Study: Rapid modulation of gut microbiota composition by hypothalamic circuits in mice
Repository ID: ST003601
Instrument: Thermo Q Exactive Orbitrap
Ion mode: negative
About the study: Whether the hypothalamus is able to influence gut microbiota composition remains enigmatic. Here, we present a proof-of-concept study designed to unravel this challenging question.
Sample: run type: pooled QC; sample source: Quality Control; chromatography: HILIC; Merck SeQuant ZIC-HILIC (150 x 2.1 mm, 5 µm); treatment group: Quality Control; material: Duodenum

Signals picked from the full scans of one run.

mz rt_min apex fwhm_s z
157.0129 23.48 3.7e5 517 -
174.0029 23.48 3.4e5 363 -
182.9975 23.48 1.0e5 52 -
224.9998 23.48 8.1e4 119 -
344.2811 23.48 3.9e4 58 -
154.9294 23.48 3.5e4 16 -
451.2706 23.48 3.2e4 51 -
129.0570 23.54 3.5e5 482 -
180.9739 23.54 1.7e5 405 -
229.0057 23.54 7.0e4 35 -
88.9886 23.54 6.1e4 183 -
82.9466 23.54 5.2e4 244 -
84.9437 23.54 4.5e4 129 -
180.0675 23.54 4.1e4 48 -
269.0882 23.54 3.1e4 51 -
247.9175 23.54 2.8e4 22 -
187.8716 23.64 6.6e4 58 -
328.2365 23.64 3.5e4 54 -
191.9295 23.64 2.9e4 38 -
181.9186 23.75 3.1e4 52 -
248.8870 23.75 3.0e4 38 -
211.9143 23.80 1.1e5 225 -
209.9197 23.80 9.7e4 58 -
392.2809 23.80 7.5e4 206 -
260.9159 23.80 7.0e4 61 -
228.9046 23.80 5.2e4 106 -
185.0938 23.80 3.6e4 74 -
90.9961 23.86 1.6e5 42 -
194.9249 23.86 1.3e5 68 -
226.9096 23.86 1.1e5 68 -
404.3100 23.86 3.8e4 39 -
148.9402 23.86 3.3e4 32 -
245.8948 23.91 6.4e5 109 -
90.9809 23.91 3.9e5 48 -
192.9296 23.91 3.3e5 71 -
218.8768 23.91 2.1e5 113 -
146.9246 23.91 1.7e5 52 -
137.0468 23.91 4.8e4 97 -
270.9351 23.91 4.2e4 45 -
258.9369 23.91 3.3e4 26 -
91.0276 23.97 3.9e5 26 -
247.8924 23.97 9.3e4 42 -
148.9198 23.97 5.3e4 84 -
238.9320 23.97 3.8e4 26 -
255.9219 23.97 2.6e4 16 -
220.8735 24.02 6.7e4 80 -
236.0050 24.02 3.6e4 26 -
193.8548 24.08 5.1e4 55 -
171.9481 24.08 3.5e4 77 -
91.0178 24.13 9.8e4 58 -
155.0473 24.18 4.0e4 109 -
125.8739 24.18 3.4e4 23 -
326.9034 24.24 5.7e4 71 -
173.9665 24.24 5.1e4 36 -
295.2280 24.24 5.0e4 36 -
301.2384 24.24 3.5e4 68 -
129.0318 24.24 3.0e4 19 -
209.9496 24.29 1.7e5 228 -
248.9604 24.29 9.6e4 177 -
187.8725 24.29 7.5e4 29 -
164.9581 24.29 5.7e4 324 -
401.2912 24.29 5.5e4 125 -
344.2811 24.29 3.7e4 42 -
214.9542 24.29 3.2e4 39 -
73.0296 24.29 3.2e4 74 -
173.0941 24.29 3.0e4 52 -
68.9958 24.34 3.5e5 48 -
182.9973 24.34 1.2e5 61 -
189.8707 24.34 4.6e4 55 -
136.8958 24.34 4.4e4 84 -
125.0258 24.34 4.3e4 52 -
177.0413 24.34 2.9e4 35 -
92.0107 24.40 7.5e4 13 -
91.0277 24.50 3.6e5 45 -
228.9991 24.50 1.6e5 51 -
96.0100 24.50 5.6e4 58 -
143.0724 24.50 4.7e4 122 -
277.9064 24.50 3.2e4 58 -
94.9726 24.56 6.3e4 337 -
450.2868 24.56 4.7e4 39 -
201.0388 24.56 4.2e4 29 -
188.9339 24.56 4.0e4 122 -
162.9834 24.56 3.7e4 51 -
134.0010 24.61 4.2e4 22 -
74.0249 24.61 3.6e4 74 -
135.9723 24.61 3.6e4 38 -
281.2485 24.66 4.6e4 225 -
192.0674 24.66 4.1e4 32 -
349.2388 24.66 3.9e4 38 -
192.0343 24.66 3.7e4 35 -
182.9969 24.72 1.2e5 144 -
92.0107 24.72 7.8e4 22 -
159.9875 24.72 4.9e4 52 -
114.0208 24.72 3.9e4 45 -
116.9085 24.72 3.6e4 55 -
282.9405 24.72 3.2e4 26 -
343.8941 24.77 3.7e4 35 -
264.9342 24.77 3.3e4 26 -
90.9810 24.82 3.4e5 55 -
90.9854 24.82 7.7e4 74 -
